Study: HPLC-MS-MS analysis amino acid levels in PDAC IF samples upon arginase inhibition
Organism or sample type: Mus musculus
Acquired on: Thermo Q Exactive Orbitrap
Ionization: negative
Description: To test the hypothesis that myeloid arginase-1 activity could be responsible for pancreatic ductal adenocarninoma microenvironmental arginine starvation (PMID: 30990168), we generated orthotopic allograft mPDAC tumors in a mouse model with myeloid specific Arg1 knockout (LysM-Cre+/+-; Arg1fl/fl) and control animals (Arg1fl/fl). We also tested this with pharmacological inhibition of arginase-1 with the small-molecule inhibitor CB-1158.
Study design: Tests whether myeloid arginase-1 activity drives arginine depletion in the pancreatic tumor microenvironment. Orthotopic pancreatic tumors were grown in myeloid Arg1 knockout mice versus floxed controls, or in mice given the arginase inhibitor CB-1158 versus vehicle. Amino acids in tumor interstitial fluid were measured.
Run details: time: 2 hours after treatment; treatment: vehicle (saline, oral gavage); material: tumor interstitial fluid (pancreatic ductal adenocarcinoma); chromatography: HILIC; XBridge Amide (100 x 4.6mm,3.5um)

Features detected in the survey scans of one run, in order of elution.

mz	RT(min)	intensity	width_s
245.0837	3.32	1.2e5	7
421.3091	3.34	4.8e5	11
203.0021	3.34	4.7e5	16
323.1686	3.34	4.4e5	13
473.3838	3.34	4.1e5	10
197.8080	3.34	3.9e5	20
449.3414	3.34	2.6e5	10
403.1946	3.34	2.2e5	13
79.9549	3.34	2.1e5	6
423.3049	3.34	1.8e5	6
172.9580	3.34	1.8e5	16
163.8404	3.34	1.6e5	19
401.3271	3.34	1.5e5	10
305.1803	3.34	9.8e4	9
333.1532	3.34	7.9e4	12
204.9812	3.37	5.2e5	13
457.2262	3.37	4.1e5	14
309.1531	3.37	3.8e5	13
413.3807	3.37	3.6e5	9
249.1496	3.37	3.2e5	10
117.9287	3.37	3.1e5	13
291.2136	3.37	2.9e5	9
431.3380	3.37	2.8e5	11
315.1369	3.37	2.7e5	13
183.0108	3.37	2.7e5	12
437.2900	3.37	2.5e5	9
199.0073	3.37	2.4e5	10
373.2957	3.37	2.3e5	13
305.2344	3.37	2.2e5	10
328.1838	3.37	2.2e5	14
311.1834	3.37	2.0e5	7
291.1638	3.37	1.6e5	17
420.1173	3.37	1.4e5	9
267.1532	3.37	1.4e5	16
333.2473	3.37	1.3e5	6
101.2599	3.37	9.8e4	9
395.1318	3.37	9.6e4	9
337.0385	3.37	9.3e4	12
77.7941	3.37	8.5e4	10
160.8422	3.37	8.2e4	7
418.2208	3.40	6.7e5	6
417.5479	3.40	5.1e5	4
233.1547	3.40	4.9e5	11
419.1059	3.40	4.3e5	13
283.1376	3.40	3.3e5	9
314.0781	3.40	3.0e5	19
415.5573	3.40	2.8e5	9
104.5834	3.40	2.7e5	10
315.0753	3.40	2.6e5	20
337.1843	3.40	2.3e5	13
321.1743	3.40	1.8e5	9
389.0803	3.40	1.6e5	8
390.2401	3.40	1.5e5	9
369.0507	3.40	1.5e5	9
72.8018	3.40	1.3e5	10
297.0473	3.40	1.2e5	18
104.4577	3.40	1.2e5	6
385.1009	3.40	1.2e5	7
394.9097	3.40	1.2e5	9
373.2051	3.40	9.8e4	10
172.0982	3.40	7.8e4	25
84.1461	3.40	6.4e4	7
303.2003	3.42	5.2e5	11
79.9554	3.42	4.7e5	13
361.1886	3.42	4.7e5	10
413.2924	3.42	4.5e5	10
157.1235	3.42	3.9e5	13
367.3598	3.42	2.5e5	9
295.1374	3.42	2.1e5	7
417.0267	3.42	1.5e5	9
114.9341	3.42	1.4e5	14
100.7371	3.42	1.2e5	6
61.0166	3.42	1.1e5	10
212.9794	3.42	9.5e4	14
211.1341	3.44	7.0e5	10
437.3043	3.44	5.0e5	8
261.1345	3.44	4.7e5	13
365.3432	3.44	4.0e5	11
461.3482	3.44	3.5e5	7
279.1273	3.44	3.4e5	10
60.0155	3.44	3.2e5	11
97.3246	3.44	3.1e5	8
187.0072	3.44	2.8e5	10
417.2518	3.44	2.8e5	10
289.1840	3.44	2.7e5	11
375.1625	3.44	2.6e5	11
379.2625	3.44	2.5e5	11
168.9895	3.44	2.4e5	11
413.3727	3.44	2.3e5	14
301.1657	3.44	2.3e5	10
337.3118	3.44	2.2e5	8
98.3214	3.44	2.1e5	13
69.2978	3.44	1.8e5	10
251.1291	3.44	1.6e5	8
390.8982	3.44	1.6e5	7
218.9971	3.44	1.4e5	10
417.9069	3.44	1.4e5	10
417.6168	3.44	1.2e5	9
263.1683	3.44	1.2e5	8
118.9269	3.44	9.8e4	9
